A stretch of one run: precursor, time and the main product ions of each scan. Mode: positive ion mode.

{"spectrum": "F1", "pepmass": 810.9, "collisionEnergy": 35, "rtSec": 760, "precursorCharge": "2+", "peaks": [[308.4,5],[666.1,17],[667.0,4],[679.8,35],[680.6,38],[722.4,9],[723.1,13],[728.1,6],[736.6,100],[737.6,17],[788.1,18],[789.1,3],[793.3,10],[794.0,4],[994.6,4],[1065.6,9],[1066.7,4],[1164.6,18],[1165.6,14],[1166.6,6],[1221.7,10],[1222.7,4]]}

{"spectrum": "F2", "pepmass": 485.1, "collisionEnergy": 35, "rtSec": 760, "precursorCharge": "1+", "peaks": [[146.1,12],[304.3,1],[305.1,6],[323.1,100]]}

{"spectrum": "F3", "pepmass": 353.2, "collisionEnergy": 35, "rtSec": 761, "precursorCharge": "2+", "peaks": [[132.2,2],[170.2,3],[171.2,1],[299.2,1],[316.1,2],[330.7,1],[336.1,27],[336.9,9],[344.9,100],[345.9,1],[390.3,5],[391.3,1],[501.4,1],[519.3,4],[520.4,1],[573.4,1],[574.3,2]]}

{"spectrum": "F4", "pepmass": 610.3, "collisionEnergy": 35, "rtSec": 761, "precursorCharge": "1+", "peaks": [[174.2,4],[195.1,15],[196.2,3],[236.2,7],[365.3,15],[366.3,4],[368.2,10],[395.5,4],[396.4,6],[397.3,94],[398.3,27],[399.4,4],[434.3,4],[436.2,15],[437.3,3],[448.2,100],[449.3,23],[450.4,4],[577.3,25],[578.3,6],[591.5,3],[592.4,4]]}

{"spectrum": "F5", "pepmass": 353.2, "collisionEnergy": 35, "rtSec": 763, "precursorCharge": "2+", "peaks": [[132.2,1],[133.1,1],[170.2,4],[266.5,1],[299.2,2],[316.1,2],[331.0,2],[336.0,31],[336.7,8],[337.4,2],[344.8,100],[390.3,5],[501.2,1],[519.4,4],[520.3,1],[573.4,1],[574.4,1]]}

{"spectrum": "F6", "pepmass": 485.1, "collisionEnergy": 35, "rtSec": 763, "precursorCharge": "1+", "peaks": [[146.2,13],[305.0,7],[323.1,100]]}

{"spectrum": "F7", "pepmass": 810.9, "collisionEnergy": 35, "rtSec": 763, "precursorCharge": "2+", "peaks": [[308.3,6],[665.8,20],[666.6,22],[680.1,98],[681.1,24],[722.6,23],[723.7,10],[727.5,10],[736.4,94],[737.1,100],[738.0,9],[787.9,15],[788.6,19],[792.8,7],[793.5,10],[994.6,7],[1065.6,15],[1066.6,8],[1164.7,29],[1165.6,21],[1221.7,14],[1222.6,10]]}

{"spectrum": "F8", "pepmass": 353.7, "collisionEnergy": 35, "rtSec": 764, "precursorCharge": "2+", "peaks": [[170.1,2],[316.2,2],[335.7,6],[336.4,9],[337.3,1],[344.8,100],[345.9,3],[390.3,3],[519.3,2]]}

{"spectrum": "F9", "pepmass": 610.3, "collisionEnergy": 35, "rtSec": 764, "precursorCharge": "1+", "peaks": [[195.1,16],[224.2,3],[236.3,7],[348.4,2],[365.2,12],[366.3,4],[368.3,9],[395.4,3],[397.3,100],[398.3,24],[399.4,3],[434.3,4],[436.3,13],[437.2,3],[448.3,92],[449.3,23],[450.2,4],[577.4,26],[578.3,11],[579.4,3],[591.3,3],[593.4,4]]}

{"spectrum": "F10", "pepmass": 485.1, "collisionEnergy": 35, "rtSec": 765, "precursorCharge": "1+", "peaks": [[146.2,13],[305.0,7],[323.1,100]]}

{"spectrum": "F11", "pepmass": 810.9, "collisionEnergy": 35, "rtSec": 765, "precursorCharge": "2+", "peaks": [[308.3,2],[666.2,25],[667.1,3],[679.8,27],[680.6,36],[681.5,4],[722.7,12],[723.6,6],[728.0,5],[736.7,100],[737.6,16],[788.1,15],[789.0,5],[793.3,9],[994.5,4],[995.4,3],[1065.5,7],[1164.7,19],[1165.7,9],[1166.7,5],[1221.5,7],[1222.6,6]]}

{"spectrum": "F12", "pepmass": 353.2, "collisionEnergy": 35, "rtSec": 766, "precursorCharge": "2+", "peaks": [[132.2,2],[170.1,3],[316.2,3],[331.0,1],[336.0,22],[336.9,6],[344.8,100],[345.8,2],[390.4,5],[502.4,1],[519.3,4],[520.4,1],[556.4,1],[574.3,2]]}

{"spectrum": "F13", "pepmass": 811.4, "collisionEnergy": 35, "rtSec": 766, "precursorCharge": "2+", "peaks": [[439.4,5],[666.2,30],[680.1,99],[681.1,16],[722.7,21],[723.7,9],[727.8,11],[728.5,4],[736.4,74],[737.1,100],[738.1,11],[788.2,27],[789.1,6],[792.8,5],[793.6,15],[1065.6,13],[1066.5,5],[1164.6,32],[1165.6,20],[1166.7,7],[1221.7,16],[1222.7,7]]}

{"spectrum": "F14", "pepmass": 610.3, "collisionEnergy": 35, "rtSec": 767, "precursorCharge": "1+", "peaks": [[195.2,14],[196.2,2],[236.2,9],[365.2,9],[366.3,5],[368.3,11],[369.3,3],[395.3,3],[397.3,100],[398.3,21],[399.4,4],[413.3,3],[436.3,12],[448.3,92],[449.3,21],[450.4,4],[577.4,21],[578.4,7],[579.4,3],[591.3,2],[592.4,2],[593.4,3]]}

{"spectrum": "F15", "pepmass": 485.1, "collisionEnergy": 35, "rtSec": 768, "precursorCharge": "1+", "peaks": [[146.2,13],[305.0,7],[323.1,100]]}

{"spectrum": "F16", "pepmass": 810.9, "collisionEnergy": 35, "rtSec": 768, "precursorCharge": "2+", "peaks": [[421.3,3],[665.8,9],[666.6,9],[680.1,57],[681.1,12],[722.7,12],[727.8,6],[736.7,100],[737.6,21],[788.2,19],[789.1,3],[792.9,6],[793.7,7],[794.7,3],[994.6,5],[1065.6,7],[1066.7,3],[1164.6,17],[1165.6,13],[1166.8,3],[1221.7,9],[1222.7,5]]}

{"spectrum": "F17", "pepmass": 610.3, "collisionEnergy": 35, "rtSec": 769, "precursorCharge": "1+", "peaks": [[195.2,14],[224.2,3],[236.3,8],[348.3,3],[365.3,11],[366.2,3],[368.3,10],[381.3,3],[395.5,3],[396.4,5],[397.3,100],[398.3,24],[399.3,3],[413.3,3],[436.2,13],[448.3,96],[449.3,24],[450.3,5],[577.4,21],[578.4,8],[579.3,4],[592.4,3]]}

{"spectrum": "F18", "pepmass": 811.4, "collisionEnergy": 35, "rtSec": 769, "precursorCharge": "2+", "peaks": [[665.9,8],[666.6,9],[679.9,31],[680.6,28],[681.5,6],[722.7,13],[723.6,4],[727.8,7],[736.7,100],[737.7,16],[788.2,12],[789.2,3],[793.0,3],[793.7,4],[994.6,3],[1065.6,8],[1066.6,6],[1164.7,17],[1165.6,9],[1166.5,3],[1221.6,6],[1222.6,3]]}

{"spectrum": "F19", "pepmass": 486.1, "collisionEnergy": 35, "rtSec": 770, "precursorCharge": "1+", "peaks": [[146.1,10],[147.2,1],[305.0,6],[323.1,100],[324.1,12]]}

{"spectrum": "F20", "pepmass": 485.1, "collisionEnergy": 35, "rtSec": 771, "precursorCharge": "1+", "peaks": [[146.1,15],[305.0,8],[323.1,100]]}

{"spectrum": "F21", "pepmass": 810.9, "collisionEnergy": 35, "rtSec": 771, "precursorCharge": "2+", "peaks": [[308.2,4],[666.2,17],[679.9,38],[680.6,40],[681.5,3],[722.4,11],[723.3,8],[728.1,6],[736.7,100],[737.6,18],[788.1,20],[793.6,10],[794.5,3],[994.5,5],[995.6,3],[1065.7,8],[1066.7,4],[1164.6,21],[1165.6,13],[1166.7,5],[1221.7,9],[1222.7,7]]}

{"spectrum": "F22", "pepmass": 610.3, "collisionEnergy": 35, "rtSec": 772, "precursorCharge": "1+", "peaks": [[192.2,3],[195.1,15],[224.2,3],[236.2,9],[365.2,13],[366.4,4],[368.3,9],[395.3,3],[397.3,95],[398.3,21],[399.3,3],[404.3,2],[434.4,3],[436.2,11],[437.3,2],[448.2,100],[449.3,22],[450.4,4],[577.3,24],[578.3,9],[591.3,2],[592.4,4]]}

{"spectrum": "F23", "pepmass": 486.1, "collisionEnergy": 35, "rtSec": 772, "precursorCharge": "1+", "peaks": [[146.1,9],[304.9,6],[323.1,100],[324.1,12]]}

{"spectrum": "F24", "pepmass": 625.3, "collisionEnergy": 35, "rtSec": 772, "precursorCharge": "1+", "peaks": [[195.2,5],[321.3,4],[353.4,4],[354.3,5],[381.4,6],[382.4,3],[395.4,24],[396.3,5],[397.3,3],[411.4,7],[413.3,56],[414.3,15],[448.7,4],[450.2,3],[494.2,9],[495.3,4],[593.4,17],[594.2,7],[606.1,3],[607.3,100],[608.4,45],[609.4,4]]}

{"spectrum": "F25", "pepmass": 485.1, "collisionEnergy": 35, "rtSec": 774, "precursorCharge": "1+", "peaks": [[146.1,13],[305.1,6],[323.1,100]]}

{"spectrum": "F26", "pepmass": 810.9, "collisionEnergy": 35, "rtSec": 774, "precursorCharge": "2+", "peaks": [[308.3,6],[538.4,5],[666.2,36],[680.1,95],[681.1,18],[722.6,18],[723.6,6],[727.8,11],[736.4,100],[737.1,89],[787.9,9],[788.7,21],[793.3,7],[794.2,7],[994.6,5],[1065.6,12],[1066.6,9],[1164.7,28],[1165.8,16],[1166.6,7],[1221.6,14],[1222.7,9]]}

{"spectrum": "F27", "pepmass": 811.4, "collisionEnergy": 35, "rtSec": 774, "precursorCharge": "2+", "peaks": [[665.8,9],[666.5,4],[667.3,3],[680.1,49],[681.1,12],[722.5,10],[723.1,8],[727.7,7],[736.7,100],[737.5,18],[738.1,5],[788.2,14],[789.0,5],[793.3,9],[994.6,4],[1065.6,8],[1066.5,5],[1164.6,17],[1165.6,9],[1166.8,3],[1221.7,5],[1222.6,5]]}

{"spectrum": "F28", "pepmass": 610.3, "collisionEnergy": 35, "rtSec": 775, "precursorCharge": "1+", "peaks": [[174.3,2],[192.2,3],[195.2,17],[236.2,7],[336.2,3],[365.2,13],[366.2,4],[368.1,12],[369.2,3],[397.2,100],[398.4,25],[399.3,3],[434.2,3],[436.1,14],[437.3,3],[448.3,99],[449.3,26],[450.4,5],[577.3,24],[578.3,8],[591.3,3],[592.4,4]]}

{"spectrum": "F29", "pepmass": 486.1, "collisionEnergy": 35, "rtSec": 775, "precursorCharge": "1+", "peaks": [[146.2,10],[305.0,6],[323.1,100],[324.1,13]]}

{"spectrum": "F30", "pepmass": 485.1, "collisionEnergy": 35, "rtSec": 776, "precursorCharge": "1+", "peaks": [[146.1,14],[305.0,6],[323.1,100]]}

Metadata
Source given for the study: Glycine max
Mass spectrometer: LTQ-FT (Thermo Fisher Scientific)
This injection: cultivar: Kamogawashichiri; tissue: green seed; organism: Glycine max
Title: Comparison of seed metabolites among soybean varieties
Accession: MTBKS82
